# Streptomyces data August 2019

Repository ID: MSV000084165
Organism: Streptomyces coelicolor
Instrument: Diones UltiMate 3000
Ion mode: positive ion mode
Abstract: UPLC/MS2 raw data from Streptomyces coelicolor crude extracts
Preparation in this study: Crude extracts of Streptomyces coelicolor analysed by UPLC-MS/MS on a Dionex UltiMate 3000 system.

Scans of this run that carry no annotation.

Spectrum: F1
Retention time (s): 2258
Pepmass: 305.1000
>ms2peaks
245.0799 | 1000
217.0851 | 137
287.0904 | 125
305.1008 | 118
227.0697 | 57
241.0848 | 54
203.0694 | 51
259.0958 | 43
199.0749 | 42

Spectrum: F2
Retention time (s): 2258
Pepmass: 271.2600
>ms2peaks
257.0911 | 1000
229.0965 | 431
211.0858 | 278
271.2619 | 81
239.0801 | 59
57.0707 | 44

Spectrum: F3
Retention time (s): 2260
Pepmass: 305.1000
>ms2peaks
245.0800 | 1000
217.0851 | 138
287.0902 | 124
305.1007 | 122
227.0691 | 61
241.0847 | 60
203.0696 | 58
259.0963 | 43

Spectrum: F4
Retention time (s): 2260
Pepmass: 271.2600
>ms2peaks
257.0911 | 1000
229.0964 | 436
211.0858 | 276
271.2620 | 99
239.0805 | 59
57.0707 | 50
103.0755 | 40

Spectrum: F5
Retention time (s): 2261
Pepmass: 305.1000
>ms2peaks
245.0800 | 1000
287.0904 | 126
217.0853 | 125
305.1006 | 110
227.0695 | 64
259.0956 | 52
241.0854 | 51
203.0698 | 50
199.0749 | 44

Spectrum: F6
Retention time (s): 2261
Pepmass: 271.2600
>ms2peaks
257.0911 | 1000
229.0965 | 385
211.0858 | 254
271.2622 | 93
239.0802 | 57
57.0700 | 49

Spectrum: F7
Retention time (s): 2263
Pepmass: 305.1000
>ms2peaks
245.0800 | 1000
217.0856 | 154
287.0905 | 126
305.1014 | 103
241.0854 | 60
203.0698 | 54
227.0692 | 53

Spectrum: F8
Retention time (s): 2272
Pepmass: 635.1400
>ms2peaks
329.1347 | 1000
403.0658 | 210
575.1175 | 116
281.0441 | 70
532.8138 | 56
497.0915 | 55
452.4668 | 53
234.7771 | 53

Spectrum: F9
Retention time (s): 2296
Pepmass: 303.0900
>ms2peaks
285.0750 | 1000
267.0646 | 661
239.0698 | 223
261.0757 | 111
215.0699 | 89
175.0750 | 75
240.2742 | 56
155.0043 | 56
210.0927 | 51
88.1143 | 49
180.0398 | 48
57.9079 | 45
56.9109 | 44
152.9680 | 44

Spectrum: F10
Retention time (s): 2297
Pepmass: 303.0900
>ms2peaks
285.0749 | 1000
267.0645 | 595
239.0713 | 363
215.0703 | 101
243.0649 | 53
235.9358 | 42

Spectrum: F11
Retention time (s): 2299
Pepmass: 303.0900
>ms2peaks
285.0748 | 1000
267.0639 | 690
239.0686 | 342
215.0701 | 86
261.0754 | 80
290.0426 | 54
81.9454 | 48
114.1372 | 47
186.1358 | 46
60.9885 | 43

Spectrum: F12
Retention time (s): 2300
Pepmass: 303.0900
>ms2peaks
285.0750 | 1000
267.0643 | 602
239.0701 | 264
215.0704 | 91
285.1069 | 54
248.8342 | 52

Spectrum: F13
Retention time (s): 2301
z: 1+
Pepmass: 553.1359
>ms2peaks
403.0646 | 1000
171.0645 | 532
385.0523 | 279
359.0747 | 134
343.0435 | 132
195.0652 | 131
325.0345 | 113
367.0430 | 54
339.0464 | 40

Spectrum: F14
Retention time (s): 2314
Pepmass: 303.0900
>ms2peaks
285.0752 | 1000
267.0642 | 798
239.0694 | 297
215.0692 | 124
285.1061 | 87

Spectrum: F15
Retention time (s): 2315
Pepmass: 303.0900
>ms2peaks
285.0756 | 1000
267.0649 | 716
239.0699 | 286
261.0742 | 115
175.0757 | 94
184.0755 | 90
215.0696 | 84
245.2672 | 67
198.7685 | 65
166.1416 | 60
95.0858 | 54

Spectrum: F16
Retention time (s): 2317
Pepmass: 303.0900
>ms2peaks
285.0751 | 1000
267.0649 | 460
239.0702 | 306
215.0701 | 122
111.0077 | 92
251.0544 | 73
104.8895 | 73
119.8742 | 62

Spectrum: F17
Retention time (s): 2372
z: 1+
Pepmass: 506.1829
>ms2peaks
188.1062 | 1000
339.0854 | 412
217.0497 | 193
136.0757 | 180
301.0704 | 62
351.0769 | 51
330.7481 | 46
83.0712 | 44
204.9871 | 42

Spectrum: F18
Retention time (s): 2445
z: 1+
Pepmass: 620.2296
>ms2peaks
371.1592 | 1000
118.0321 | 494
146.0266 | 493
204.0683 | 320
144.0478 | 317
76.0221 | 296
313.1174 | 271
439.1864 | 243
69.0342 | 229
457.1978 | 111
204.1017 | 92
369.1437 | 85
162.0584 | 76
190.0521 | 75

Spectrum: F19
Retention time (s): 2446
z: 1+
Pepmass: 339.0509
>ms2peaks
311.0540 | 1000
226.0170 | 147
293.0952 | 118

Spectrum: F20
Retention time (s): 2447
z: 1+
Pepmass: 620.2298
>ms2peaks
371.1577 | 1000
118.0322 | 647
146.0266 | 447
439.1866 | 279
313.1178 | 264
144.0475 | 263
69.0342 | 257
76.0222 | 255
204.0683 | 239
389.1685 | 114
421.1758 | 89
369.1421 | 89
186.0577 | 87
387.1553 | 77

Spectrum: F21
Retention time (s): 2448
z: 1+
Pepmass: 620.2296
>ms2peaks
371.1583 | 1000
118.0320 | 697
146.0267 | 423
76.0221 | 397
439.1841 | 302
204.0685 | 285
69.0342 | 253
313.1177 | 211
144.0475 | 206
301.1173 | 153
204.1011 | 78
186.0599 | 63
369.1396 | 57
457.1985 | 57

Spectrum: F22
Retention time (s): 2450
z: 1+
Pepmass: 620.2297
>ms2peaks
371.1586 | 1000
118.0321 | 660
146.0267 | 472
76.0222 | 350
439.1870 | 297
144.0471 | 258
204.0692 | 253
69.0343 | 251
313.1170 | 234
457.1956 | 154
301.1170 | 139
190.0527 | 126
204.1011 | 76
421.1808 | 69

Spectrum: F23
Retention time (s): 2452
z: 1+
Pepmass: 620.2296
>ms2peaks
371.1588 | 1000
146.0265 | 523
118.0322 | 503
204.0685 | 322
76.0223 | 290
439.1869 | 249
313.1169 | 248
69.0343 | 211
144.0475 | 201
301.1167 | 147
457.1940 | 122
389.1715 | 72
204.1008 | 61
190.0530 | 60

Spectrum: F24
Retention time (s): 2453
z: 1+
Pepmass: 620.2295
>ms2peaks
371.1590 | 1000
118.0320 | 602
146.0267 | 411
439.1837 | 278
76.0220 | 273
69.0341 | 264
144.0475 | 237
313.1181 | 190
204.0692 | 178
186.0575 | 118
190.0532 | 113
301.1181 | 110
457.1934 | 67
389.1692 | 58

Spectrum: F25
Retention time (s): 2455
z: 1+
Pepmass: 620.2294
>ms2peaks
371.1588 | 1000
118.0321 | 592
146.0266 | 473
69.0342 | 270
76.0221 | 264
439.1879 | 248
204.0688 | 246
313.1179 | 210
144.0476 | 208
204.1014 | 112
186.0582 | 106
301.1178 | 102
162.0587 | 101
190.0532 | 100

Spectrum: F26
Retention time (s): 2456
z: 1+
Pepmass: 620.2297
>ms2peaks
371.1588 | 1000
118.0320 | 636
146.0267 | 443
76.0221 | 298
69.0342 | 280
144.0473 | 240
204.0685 | 237
439.1856 | 236
313.1170 | 213
457.1958 | 172
190.0527 | 124
204.1016 | 122
301.1170 | 102
421.1745 | 94

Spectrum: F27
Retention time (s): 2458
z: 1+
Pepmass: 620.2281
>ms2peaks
371.1590 | 1000
118.0321 | 555
146.0267 | 362
439.1844 | 339
76.0222 | 291
69.0342 | 250
144.0474 | 205
313.1172 | 205
204.0688 | 199
190.0529 | 146
421.1739 | 136
457.1961 | 135
204.1021 | 131
301.1183 | 104

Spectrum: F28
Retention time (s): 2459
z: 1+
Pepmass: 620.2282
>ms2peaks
371.1584 | 1000
118.0320 | 474
146.0267 | 470
439.1855 | 344
69.0342 | 293
204.0686 | 235
76.0222 | 217
313.1166 | 215
144.0475 | 213
204.1015 | 164
457.1965 | 153
301.1171 | 137
421.1762 | 116
369.1426 | 111

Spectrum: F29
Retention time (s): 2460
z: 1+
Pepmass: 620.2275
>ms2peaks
371.1586 | 1000
118.0321 | 649
146.0266 | 542
69.0342 | 429
439.1855 | 411
76.0221 | 348
144.0474 | 337
204.0685 | 291
313.1170 | 242
421.1751 | 200
457.1929 | 191
204.1015 | 172
301.1177 | 142
326.1375 | 134

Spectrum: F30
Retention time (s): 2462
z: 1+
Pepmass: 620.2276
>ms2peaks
371.1588 | 1000
118.0322 | 588
439.1856 | 465
146.0267 | 459
76.0220 | 339
69.0342 | 309
313.1172 | 256
144.0474 | 232
204.0690 | 218
457.1960 | 197
204.1018 | 175
190.0529 | 156
301.1170 | 125
421.1754 | 115

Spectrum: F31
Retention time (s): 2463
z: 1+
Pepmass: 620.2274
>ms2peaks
371.1589 | 1000
118.0319 | 555
146.0264 | 456
439.1851 | 434
76.0223 | 279
69.0342 | 264
204.0685 | 227
457.1957 | 214
144.0477 | 204
313.1178 | 168
421.1757 | 81
190.0527 | 77
326.1396 | 63
204.1010 | 61

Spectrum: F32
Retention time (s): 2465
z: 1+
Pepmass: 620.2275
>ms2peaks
371.1591 | 1000
118.0322 | 546
146.0264 | 467
439.1865 | 371
69.0342 | 327
76.0221 | 278
144.0468 | 275
204.0686 | 217
204.1015 | 195
313.1178 | 193
457.1960 | 176
421.1760 | 159
388.1600 | 76
190.0540 | 61

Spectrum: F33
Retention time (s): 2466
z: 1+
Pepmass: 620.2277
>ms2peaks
371.1592 | 1000
118.0320 | 568
439.1862 | 453
146.0265 | 444
69.0342 | 351
144.0473 | 275
313.1161 | 241
76.0223 | 224
204.0689 | 196
457.1969 | 154
421.1747 | 147
204.1008 | 91
369.1404 | 80
301.1167 | 63

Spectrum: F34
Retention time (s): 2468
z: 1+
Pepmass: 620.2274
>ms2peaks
371.1580 | 1000
118.0321 | 477
146.0268 | 440
439.1852 | 414
76.0221 | 333
69.0342 | 326
144.0476 | 264
313.1173 | 242
204.0685 | 229
204.1010 | 206
457.1949 | 183
421.1766 | 101
186.0577 | 101
301.1180 | 95

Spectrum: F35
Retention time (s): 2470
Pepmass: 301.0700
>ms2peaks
217.0484 | 1000
248.0265 | 447
239.0212 | 378
291.0309 | 359
227.0216 | 351
160.0278 | 189
186.0063 | 179
273.0207 | 169
204.0180 | 162
283.0601 | 137
259.0584 | 115
287.0323 | 92
64.0709 | 70

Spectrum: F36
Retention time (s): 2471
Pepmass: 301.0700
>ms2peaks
217.0496 | 1000
204.0178 | 674
248.0269 | 487
301.0690 | 468
273.0201 | 429
239.0219 | 260
160.0282 | 218
259.0593 | 199
291.0309 | 196
186.0076 | 136
201.9197 | 125
59.9596 | 122
77.0736 | 107
63.9463 | 89

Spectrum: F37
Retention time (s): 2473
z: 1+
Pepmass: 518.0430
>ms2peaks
337.0041 | 1000
355.0142 | 815
204.0174 | 333
160.0284 | 266
381.0318 | 130
407.0109 | 123
425.0191 | 98
363.0228 | 92
300.9824 | 81
186.0071 | 81
482.1209 | 78
196.8060 | 65
199.0573 | 57

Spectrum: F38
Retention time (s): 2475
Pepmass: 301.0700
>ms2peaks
217.0488 | 1000
248.0269 | 582
239.0216 | 531
273.0212 | 475
204.0176 | 443
291.0314 | 384
227.0206 | 183
186.0065 | 157
287.0369 | 150
259.0585 | 148
301.0707 | 136
230.0154 | 125
283.0572 | 113
160.0277 | 109

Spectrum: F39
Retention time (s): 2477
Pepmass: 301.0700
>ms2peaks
217.0491 | 1000
248.0255 | 813
204.0172 | 686
291.0317 | 537
239.0209 | 492
273.0221 | 427
186.0070 | 426
160.0276 | 220
218.0167 | 172
259.0588 | 152
263.0390 | 121
227.0216 | 118
142.0173 | 108
99.1302 | 105

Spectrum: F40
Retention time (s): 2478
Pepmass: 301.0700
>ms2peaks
217.0482 | 1000
239.0198 | 770
248.0253 | 733
273.0205 | 565
186.0077 | 511
291.0316 | 448
204.0178 | 438
160.0280 | 202
259.0600 | 173
227.0205 | 164
242.8224 | 131
230.0156 | 129
178.0386 | 121
254.8173 | 111

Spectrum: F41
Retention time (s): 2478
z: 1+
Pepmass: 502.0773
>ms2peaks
502.0773 | 1000
152.0313 | 544
373.0362 | 109
414.0591 | 106
460.0632 | 76
229.9025 | 64
334.6703 | 61
287.1340 | 60
51.0722 | 48

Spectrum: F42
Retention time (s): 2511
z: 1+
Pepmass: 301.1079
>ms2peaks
301.1054 | 1000
257.0796 | 433
217.0488 | 182
197.0588 | 95
160.0273 | 83
259.0593 | 66
214.0603 | 38
234.1837 | 35
199.0741 | 35
255.0641 | 33
213.0529 | 31
178.0381 | 24
237.1655 | 23
215.0695 | 23

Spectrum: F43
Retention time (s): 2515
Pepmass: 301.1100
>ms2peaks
301.1057 | 1000
257.0794 | 524
217.0489 | 180
197.0595 | 93
199.0761 | 77
160.0275 | 53
215.0708 | 45
255.0629 | 36
259.0603 | 33
214.0623 | 30
215.0339 | 28
290.3091 | 24
241.0864 | 23
89.8684 | 22

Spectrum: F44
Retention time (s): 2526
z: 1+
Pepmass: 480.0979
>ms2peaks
122.0270 | 1000
257.0429 | 658
130.0500 | 349
299.0554 | 177
164.0372 | 166
229.0495 | 150
253.0489 | 124
438.0810 | 105
162.0212 | 100
409.0001 | 99
315.0288 | 97
118.0324 | 94
271.0626 | 92
421.0599 | 82

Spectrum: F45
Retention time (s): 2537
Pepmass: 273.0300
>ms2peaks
144.0440 | 1000
129.9956 | 253
273.0318 | 120

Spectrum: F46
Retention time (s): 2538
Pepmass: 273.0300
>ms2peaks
144.0440 | 1000
129.9955 | 244
273.0321 | 109

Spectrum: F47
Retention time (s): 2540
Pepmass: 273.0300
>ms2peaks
144.0440 | 1000
129.9955 | 270
273.0320 | 121

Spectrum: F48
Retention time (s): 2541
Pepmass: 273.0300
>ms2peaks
144.0440 | 1000
129.9955 | 271
273.0318 | 123

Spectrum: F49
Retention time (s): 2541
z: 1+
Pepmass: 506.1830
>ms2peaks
188.1062 | 1000
339.0851 | 446
136.0752 | 174
217.0493 | 97

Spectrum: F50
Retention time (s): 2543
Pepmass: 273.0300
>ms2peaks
144.0440 | 1000
129.9955 | 253
273.0321 | 121

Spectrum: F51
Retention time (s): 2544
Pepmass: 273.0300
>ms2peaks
144.0440 | 1000
129.9955 | 262
273.0317 | 119

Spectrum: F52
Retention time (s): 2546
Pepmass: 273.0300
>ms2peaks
144.0439 | 1000
129.9954 | 244
273.0319 | 120

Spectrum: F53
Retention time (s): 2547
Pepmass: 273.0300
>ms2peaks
144.0440 | 1000
129.9955 | 244
273.0319 | 122

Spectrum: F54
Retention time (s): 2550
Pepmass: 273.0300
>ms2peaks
144.0440 | 1000
129.9955 | 234
273.0321 | 128

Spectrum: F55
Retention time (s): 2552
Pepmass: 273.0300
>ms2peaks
144.0440 | 1000
129.9955 | 253
273.0320 | 116

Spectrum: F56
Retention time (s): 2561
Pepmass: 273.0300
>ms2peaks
144.0439 | 1000
129.9954 | 260
273.0319 | 126

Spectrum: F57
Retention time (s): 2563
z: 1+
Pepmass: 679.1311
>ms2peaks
217.0484 | 1000
259.0598 | 262
151.0394 | 217
559.0818 | 101
643.1008 | 89
453.0439 | 81
367.0459 | 78
493.4746 | 76
511.8018 | 71
331.3397 | 70
498.9528 | 64
468.5232 | 63
90.0361 | 63
229.1751 | 61

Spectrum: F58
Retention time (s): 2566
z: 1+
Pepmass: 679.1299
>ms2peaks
217.0489 | 1000
259.0599 | 383
643.1042 | 195
453.0443 | 188
151.0385 | 185
429.0435 | 184
577.0910 | 59
191.0695 | 58
409.0582 | 57
407.0350 | 56
427.0647 | 55
590.1839 | 54
650.2690 | 52
654.5068 | 52

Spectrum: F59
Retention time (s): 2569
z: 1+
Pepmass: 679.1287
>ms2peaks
217.0488 | 1000
259.0598 | 323
151.0387 | 128
453.0452 | 80
509.2947 | 74
393.0202 | 71
370.1277 | 71
191.0690 | 69
383.0404 | 64
262.1371 | 60
219.7832 | 56

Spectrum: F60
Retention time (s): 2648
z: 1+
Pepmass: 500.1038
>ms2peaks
436.0846 | 1000
482.0895 | 994
422.0677 | 792
412.0831 | 345
440.0773 | 309
464.0804 | 241
500.0984 | 177
438.1004 | 70
295.0693 | 51
72.0243 | 48
56.9427 | 42
